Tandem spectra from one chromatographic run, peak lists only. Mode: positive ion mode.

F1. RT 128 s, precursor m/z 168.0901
97.9831:12 111.0458:10 121.0452:10 125.9826:18 129.0206:15 131.1049:42 132.0507:11 141.0544:11 149.1143:100 168.0906:21

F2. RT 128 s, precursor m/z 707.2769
163.0729:6 229.0133:7 283.0619:6 315.1634:6 338.1021:7 365.1345:100 366.1400:20 367.1262:10 477.1241:7 586.9182:6

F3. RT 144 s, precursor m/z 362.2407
105.0331:29 106.0366:7 149.0211:7 163.0450:5 163.0735:100 164.0786:21 217.0899:6 243.1013:6 322.1056:5 362.2386:65

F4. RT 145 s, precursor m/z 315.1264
105.0321:39 123.0461:8 149.0588:100 150.0630:11 177.0898:31 178.0914:11 211.0715:7 220.1087:6 295.1215:8 313.1592:10

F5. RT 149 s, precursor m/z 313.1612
105.0332:39 107.0885:9 149.0587:100 150.0636:19 151.0386:13 177.0883:71 269.1312:11 279.1322:17 311.1429:12 313.1606:35

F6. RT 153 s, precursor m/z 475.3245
125.0545:8 193.0373:8 207.0813:8 240.0846:8 288.1097:9 297.1577:11 372.1296:9 459.2832:13 473.1831:10 475.3232:100

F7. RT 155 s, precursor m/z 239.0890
105.0337:5 109.0665:4 163.0736:13 165.0923:6 179.1029:5 193.1256:7 219.0999:13 220.1086:6 237.1047:5 239.0882:100

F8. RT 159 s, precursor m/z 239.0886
116.0612:6 129.0658:9 131.0489:10 131.0807:6 201.0969:5 207.0998:6 219.0393:8 219.1005:8 221.0773:8 239.0884:100

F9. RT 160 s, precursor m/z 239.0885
103.0523:6 116.0602:6 128.0627:7 129.0645:7 174.0650:8 189.0873:14 205.1192:8 219.1003:32 220.0989:16 239.0878:100

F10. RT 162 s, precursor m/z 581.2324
264.9944:7 265.1032:7 265.1354:11 267.1530:8 268.1592:8 337.1032:15 338.1070:7 365.1358:100 366.1334:20 367.1339:8

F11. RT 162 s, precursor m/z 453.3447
96.0777:9 114.0908:9 151.0368:14 227.0962:9 233.0820:7 239.0885:13 241.1055:9 291.1243:6 435.3283:15 453.3399:100

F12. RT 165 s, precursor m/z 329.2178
105.0315:32 149.0579:100 151.0729:37 189.0883:14 194.0690:17 209.1164:15 287.1248:18 311.0981:14 327.1737:13 329.2149:24

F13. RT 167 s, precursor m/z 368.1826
148.0512:35 149.0556:18 162.0766:8 181.0506:11 189.1020:10 218.1275:26 236.1390:66 237.1409:21 365.1346:29 366.1360:100

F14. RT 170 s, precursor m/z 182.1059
107.0694:10 163.1321:100 164.1341:8 182.1046:39

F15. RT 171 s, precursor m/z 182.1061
107.0695:12 163.1319:100 164.1362:8 182.1047:30

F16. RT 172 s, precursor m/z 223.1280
132.0942:8 133.0511:15 163.1311:14 193.0540:10 201.0787:12 207.1393:10 213.1099:9 214.1201:21 221.1177:12 223.1274:100

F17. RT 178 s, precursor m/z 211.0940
105.0303:26 131.0470:15 137.0957:33 147.0436:17 149.0596:73 167.0691:16 177.0533:100 191.0675:41 209.0787:94 211.0929:55

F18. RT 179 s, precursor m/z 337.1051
171.0980:5 183.1028:5 193.1174:6 263.1302:5 289.1534:5 290.0636:5 297.1356:5 335.1426:7 335.1850:11 337.1046:100

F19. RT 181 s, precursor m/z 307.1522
134.9797:5 170.0834:4 181.0640:4 190.0574:4 193.0374:4 212.0865:4 227.0568:4 252.1658:5 305.1356:10 307.1501:100

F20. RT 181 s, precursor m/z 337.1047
121.0671:3 131.0680:3 141.0545:3 171.0669:3 198.1142:3 244.1050:5 257.0991:4 295.1172:4 335.1804:11 337.1041:100

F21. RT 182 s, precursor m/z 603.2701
209.0470:9 227.0571:31 228.0622:9 245.0689:40 246.0718:6 263.0781:19 415.1617:100 416.1647:16 433.1792:6

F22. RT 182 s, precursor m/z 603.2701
165.0235:5 209.0493:13 227.0582:24 245.0687:22 246.0684:7 263.0793:8 415.1622:100 416.1646:11 419.1530:6 433.1779:6

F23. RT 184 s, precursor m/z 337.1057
97.0643:4 166.0594:4 181.0479:4 235.1281:4 243.1181:6 274.1832:4 300.0937:4 335.1512:5 335.1819:11 337.1017:100

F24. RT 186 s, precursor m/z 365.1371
155.0918:2 166.0875:2 171.1109:2 177.0892:2 205.0663:2 249.1848:2 261.1151:2 307.1802:2 345.1300:2 365.1353:100

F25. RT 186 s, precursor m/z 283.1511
105.0002:9 127.1082:9 165.0667:10 177.0521:16 245.1514:11 249.1468:14 251.0493:12 251.0966:12 253.0871:15 283.1504:100

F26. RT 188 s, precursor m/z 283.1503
103.0758:6 141.0544:6 156.1161:6 165.0754:6 227.0618:6 251.1502:7 253.0845:9 281.1368:16 281.1731:7 283.1493:100

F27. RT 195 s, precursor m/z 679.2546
119.0825:13 181.0468:10 335.1808:14 337.1032:39 337.1930:16 338.1077:22 365.1322:100 365.1907:11 366.1349:33 367.2079:13

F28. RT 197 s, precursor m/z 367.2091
251.1238:11 309.1649:9 365.1344:100 365.1896:11 367.2073:33

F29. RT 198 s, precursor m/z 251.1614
143.0519:7 149.0680:7 159.1154:8 167.0666:8 190.0765:8 220.0850:8 227.0408:7 247.0802:9 249.1441:21 251.1600:100

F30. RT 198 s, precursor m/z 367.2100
251.1236:19 291.1573:5 309.1649:10 365.1349:100 365.1883:7 367.2092:40

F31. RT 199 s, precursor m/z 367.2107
243.0964:5 251.1240:10 309.1621:4 365.1342:100 365.1907:15 365.2275:6 367.2068:27

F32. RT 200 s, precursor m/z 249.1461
109.0623:8 131.0542:9 143.0686:13 155.0324:12 179.0072:9 187.1468:10 202.1002:9 209.0694:9 232.0894:9 249.1451:100

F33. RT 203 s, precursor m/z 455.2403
229.0896:8 257.0684:10 275.0782:15 310.1529:100 311.1541:8

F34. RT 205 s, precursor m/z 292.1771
101.0578:6 111.0436:25 129.0530:27 130.0559:5 183.0996:9 201.1112:100 202.1146:10 273.1661:32 274.1686:6

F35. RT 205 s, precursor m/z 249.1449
110.1113:10 119.0868:8 147.0819:8 151.0750:13 159.0611:8 175.1079:12 187.1442:11 214.0716:8 229.0932:9 249.1452:100

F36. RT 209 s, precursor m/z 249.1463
105.0349:9 176.0642:10 199.0415:8 209.1119:8 212.0749:8 215.0893:9 217.0254:9 218.1134:8 238.0699:9 249.1452:100

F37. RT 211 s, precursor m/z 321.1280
129.0681:7 163.0728:8 239.0342:11 264.0533:8 272.1360:7 287.1669:8 294.1785:7 304.1609:7 319.1115:11 321.1285:100

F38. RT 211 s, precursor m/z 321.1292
107.0494:5 164.0848:5 217.1103:5 249.0907:6 259.0947:5 263.1205:6 301.1898:5 319.1117:11 319.1502:7 321.1272:100

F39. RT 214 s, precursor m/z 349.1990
123.0460:16 158.1121:19 201.1055:18 211.1316:30 238.0699:17 295.1525:26 313.1620:38 314.1715:26 347.1817:33 349.1975:100

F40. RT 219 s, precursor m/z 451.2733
123.0835:25 127.0499:23 215.2220:23 217.0898:23 233.0839:24 248.0343:23 284.1179:28 354.1015:26 449.2119:84 449.2459:100

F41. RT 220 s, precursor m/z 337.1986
95.0825:8 158.1071:11 195.0979:9 205.1234:11 241.1752:9 271.7294:10 318.2309:9 335.1807:41 335.2230:9 337.1980:100

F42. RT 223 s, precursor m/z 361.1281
105.0322:26 149.0209:7 163.0737:100 164.0769:13 165.0796:8 243.0624:7 329.0991:17 333.1375:14 359.1191:31 359.2042:10

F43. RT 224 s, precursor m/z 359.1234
105.0331:45 153.0893:6 163.0737:100 164.0756:14 171.0980:9 189.1108:8 326.6633:6 328.6967:6 329.1049:9 359.1215:32

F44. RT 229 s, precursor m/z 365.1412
105.0316:35 137.0899:22 159.0787:23 249.1442:26 275.0921:100 276.1044:26 285.1479:24 341.0993:23 363.1807:45 363.2160:66

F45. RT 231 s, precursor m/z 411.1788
217.0827:100 218.0857:12 223.0793:15 232.0838:4 311.1205:7

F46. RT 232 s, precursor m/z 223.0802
105.0325:27 106.0348:5 160.9892:9 179.0009:11 196.0592:6 197.0099:9 207.0992:9 214.0731:13 215.0208:11 223.0791:100

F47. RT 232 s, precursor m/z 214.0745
105.0333:100 107.0412:17 123.0439:22 126.1016:15 134.1080:12 160.9876:17 177.0891:21 195.1018:78 196.1026:23 204.1081:14

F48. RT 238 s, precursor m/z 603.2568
121.1021:5 261.1071:17 262.1117:6 365.1346:100 366.1363:28

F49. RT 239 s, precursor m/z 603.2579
143.1018:5 261.1073:25 263.1140:4 363.1800:4 365.1355:100 366.1366:18 367.1384:10

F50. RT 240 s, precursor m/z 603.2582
95.0515:6 197.0118:10 217.0488:6 259.0901:6 261.1098:30 365.1353:100 365.1942:7 366.1358:25 367.1397:10 413.1374:6

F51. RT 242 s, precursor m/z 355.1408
100.9913:7 155.0670:13 163.0265:7 214.0873:9 236.0792:100 251.0760:7 258.1004:48 273.0629:10 353.2009:9 353.2340:7

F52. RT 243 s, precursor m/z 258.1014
105.0325:47 117.0904:20 123.0426:4 163.0746:100 164.0779:16 178.9990:7 236.0860:7 239.1269:82 240.1293:20 258.0999:64

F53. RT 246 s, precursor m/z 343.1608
105.0313:36 163.0744:100 164.0784:17 181.0560:5 211.1381:7 223.1335:7 291.1953:7 307.1538:6 309.2054:7 341.1544:7

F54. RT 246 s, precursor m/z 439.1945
105.0309:7 109.0624:6 142.1333:6 179.0978:6 216.0894:5 233.0704:8 436.2743:6 437.2129:7 437.2467:9 439.1924:100

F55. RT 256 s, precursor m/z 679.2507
191.1085:11 261.1073:15 305.2123:10 337.1037:29 338.1054:26 365.1351:100 366.1358:43 505.6864:10 517.2733:10 522.5273:12

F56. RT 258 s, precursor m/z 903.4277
209.0464:11 227.0552:15 245.0669:22 263.0788:18 283.0837:14 301.0987:19 302.1021:11 471.1891:100 472.1924:24 903.4256:44

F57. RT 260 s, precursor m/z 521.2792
121.1021:18 160.9912:15 179.0002:38 197.0105:26 219.0904:14 377.1639:39 395.1718:100 396.1722:36 505.2594:13 519.2913:25

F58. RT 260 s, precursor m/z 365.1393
105.0321:3 149.0244:3 265.0752:2 291.1956:3 321.1173:3 322.1146:3 327.1593:2 345.1983:3 363.2048:15 365.1346:100

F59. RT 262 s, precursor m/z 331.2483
105.0334:31 149.0591:100 150.0612:15 157.1211:11 185.1214:12 201.1095:10 293.2052:11 294.2102:10 295.2242:44 311.2144:14

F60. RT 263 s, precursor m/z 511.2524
125.0678:11 321.1028:13 321.1529:11 334.2709:12 344.6627:11 357.2473:12 475.2911:11 509.2658:17 509.3126:11 511.2477:100

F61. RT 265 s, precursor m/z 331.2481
105.0323:35 130.0547:11 149.0584:100 150.0622:28 155.1054:16 157.1224:15 177.0883:38 277.2120:18 293.2076:24 295.2241:28

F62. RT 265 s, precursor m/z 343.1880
98.9817:15 105.0320:45 106.0359:19 163.0739:100 164.0757:22 177.0915:13 208.1470:9 243.0988:29 273.1767:8 293.2101:9

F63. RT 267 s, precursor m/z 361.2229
105.0326:10 143.1048:21 163.0741:100 164.0770:21 271.1527:12

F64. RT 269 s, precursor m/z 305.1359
125.0901:11 137.0596:12 143.1067:11 183.0940:8 201.1100:10 227.0603:7 286.1794:11 303.1536:9 303.1892:12 305.1344:100

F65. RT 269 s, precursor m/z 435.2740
120.0804:9 149.0560:10 279.0505:9 319.6548:10 340.1201:21 367.1873:10 399.2343:14 417.2600:16 433.2509:30 435.2676:100

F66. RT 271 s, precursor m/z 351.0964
95.0844:6 105.0322:11 165.1281:9 177.0895:22 205.1234:7 207.0986:6 217.0343:6 235.1007:7 349.1948:21 351.0951:100

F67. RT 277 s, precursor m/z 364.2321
129.0911:100 130.0927:54 148.1108:20 166.0850:22 184.1156:21 226.0859:20 243.0977:36 251.0450:81 344.1536:21 347.1846:23

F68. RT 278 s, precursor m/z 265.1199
129.0208:2 141.0236:3 147.0303:3 167.0004:5 185.0118:4 203.0230:6 221.0341:3 229.0885:17 257.0679:6 265.1190:100

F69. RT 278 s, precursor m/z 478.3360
161.0935:12 201.1110:25 203.1151:10 255.1626:9 265.1157:12 402.2210:13 403.2209:30 475.2775:100 476.2795:46 478.3351:11

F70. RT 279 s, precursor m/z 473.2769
101.0583:2 111.0430:6 183.1001:1 201.1108:11 202.1136:1 255.1573:2 273.1682:3 401.2161:23 402.2189:5 473.2741:100

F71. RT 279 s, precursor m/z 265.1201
129.0227:3 147.0336:4 185.0106:6 202.0697:5 203.0212:4 229.0885:13 238.0933:3 257.0684:10 263.1131:3 265.1187:100

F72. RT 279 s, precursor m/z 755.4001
229.0895:15 265.1180:100 439.1637:4 457.1681:5 510.2580:72 510.7572:47 511.7610:6 512.2587:4

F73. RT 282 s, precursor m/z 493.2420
101.0593:8 111.0423:8 161.0958:9 194.0247:6 273.1642:9 401.2144:14 429.1372:13 473.2762:10 491.2960:11 493.2396:100

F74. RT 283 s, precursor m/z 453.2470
161.0975:13 175.0184:9 235.0649:14 395.2359:10 429.1348:10 447.1299:9 451.1863:13 451.2611:21 451.3269:10 453.2420:100

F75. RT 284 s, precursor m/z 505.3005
105.0318:23 179.0040:26 185.0103:28 203.0231:20 342.1209:100 361.0911:23 379.1033:34 415.2312:40 473.2761:23 487.2830:22

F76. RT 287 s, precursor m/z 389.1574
175.0106:4 175.0474:4 177.0874:9 251.0466:6 273.0276:8 294.1274:4 351.2566:4 355.2061:5 387.1769:7 389.1555:100

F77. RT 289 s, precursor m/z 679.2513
293.1838:12 335.2176:25 336.2158:12 337.1038:75 338.1045:18 365.1352:100 366.1376:44 390.2362:18 406.8777:11 455.1212:11

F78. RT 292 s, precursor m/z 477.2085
196.9992:7 313.2077:8 318.0289:7 381.0768:7 416.2306:7 418.2611:9 443.2850:8 457.2505:9 475.2739:13 477.2081:100

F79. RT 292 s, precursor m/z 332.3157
105.0314:23 149.0591:74 150.0648:17 155.1100:9 173.1171:12 217.0636:8 270.2789:9 279.2225:10 315.2155:13 332.3142:100

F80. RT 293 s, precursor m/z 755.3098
188.1082:12 219.0894:9 227.1369:11 247.1342:10 365.1340:24 366.1444:11 413.8896:9 513.3113:9 564.5701:9 755.3046:100

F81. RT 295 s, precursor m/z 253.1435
105.0330:46 115.0746:100 116.0795:12 125.0975:8 164.0747:11 165.0873:7 177.0885:61 192.1848:8 251.0474:9 251.1735:8

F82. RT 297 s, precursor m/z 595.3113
125.0967:11 169.1273:12 279.1525:14 297.2007:13 337.2035:12 403.2723:12 418.0789:18 541.3128:11 593.3318:15 595.3071:100

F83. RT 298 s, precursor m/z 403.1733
105.0330:9 141.1678:4 163.0746:16 201.1105:7 265.1562:5 281.1329:6 291.1855:6 387.2023:6 401.2146:6 403.1707:100

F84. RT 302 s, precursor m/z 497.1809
149.0973:9 241.1475:9 270.1522:6 283.1973:8 303.1132:8 463.3022:6 477.3199:7 494.2849:6 495.3305:7 497.1783:100

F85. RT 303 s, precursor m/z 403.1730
109.1019:5 129.0523:6 201.1099:5 205.1662:5 251.0496:5 288.0870:4 308.1791:6 397.2110:5 401.2135:13 403.1707:100

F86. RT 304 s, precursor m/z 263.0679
95.0515:8 137.0596:6 169.0989:8 175.1105:8 179.1350:6 182.0954:7 183.1351:7 247.1273:7 261.1086:100 263.0650:16

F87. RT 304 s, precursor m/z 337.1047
110.9537:3 147.0650:4 149.0536:3 150.0602:3 153.0953:3 161.0607:3 278.1843:3 314.0668:3 335.2149:11 337.1023:100

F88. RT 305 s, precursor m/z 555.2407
119.0843:12 125.0938:17 131.0835:23 145.1037:15 227.1278:25 495.2060:14 503.3334:19 553.2624:15 553.3301:13 555.2407:100

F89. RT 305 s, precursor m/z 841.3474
95.0481:13 129.0667:10 133.0969:10 152.0589:10 219.1129:11 221.1381:11 601.2537:13 643.7667:11 837.3959:11 841.3438:100

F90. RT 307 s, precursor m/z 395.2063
101.0633:9 105.0318:35 123.0426:15 145.0994:9 177.0908:100 178.0936:14 273.1675:13 388.8000:9 393.2209:10 393.2682:12

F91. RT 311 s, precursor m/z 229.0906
123.0112:16 141.0227:16 149.0560:8 165.0183:8 167.0035:8 185.0108:19 204.9657:8 220.0812:17 227.1286:12 229.0891:100

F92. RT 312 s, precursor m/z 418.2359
201.1107:6 401.2165:100 402.2189:18

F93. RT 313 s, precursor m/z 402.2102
101.0605:22 111.0428:21 129.0560:13 183.0961:14 201.1114:100 202.1129:30 219.1206:13 273.1682:57 274.1706:15 329.1572:13

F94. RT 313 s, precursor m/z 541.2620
297.1458:4 330.1508:5 405.2629:4 414.6743:4 447.3166:4 498.4913:5 500.9853:4 507.4948:7 539.2968:6 541.2590:100

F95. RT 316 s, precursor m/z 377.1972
105.0318:14 111.0444:9 135.1163:10 157.1215:10 177.0903:32 191.1777:15 201.1114:7 275.0759:6 357.2255:7 377.1944:100

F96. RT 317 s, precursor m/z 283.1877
107.0844:6 132.9960:7 135.1137:7 139.0686:6 143.1043:6 206.0842:6 243.1015:7 247.2101:7 263.2271:7 283.1869:100

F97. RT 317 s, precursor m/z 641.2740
117.0708:18 129.0686:30 143.0818:15 149.0609:11 203.0201:16 266.1446:13 367.2348:15 455.2315:14 639.3179:13 641.2772:100

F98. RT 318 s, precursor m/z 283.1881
103.0739:6 105.0329:7 115.0600:6 163.0772:13 177.1607:6 181.1229:8 197.0048:6 201.0859:6 273.1669:7 283.1858:100

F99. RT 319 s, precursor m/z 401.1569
107.0853:7 171.1366:6 177.0902:8 201.1107:10 288.1030:7 372.1873:6 383.2390:10 398.2232:6 399.2273:10 401.1558:100

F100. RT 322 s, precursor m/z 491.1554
105.0329:12 149.0590:15 334.0954:100 335.0983:9 371.0786:7 475.1049:13

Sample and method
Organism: Homo sapiens
Acquired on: maXis
Material: skin swab
Study: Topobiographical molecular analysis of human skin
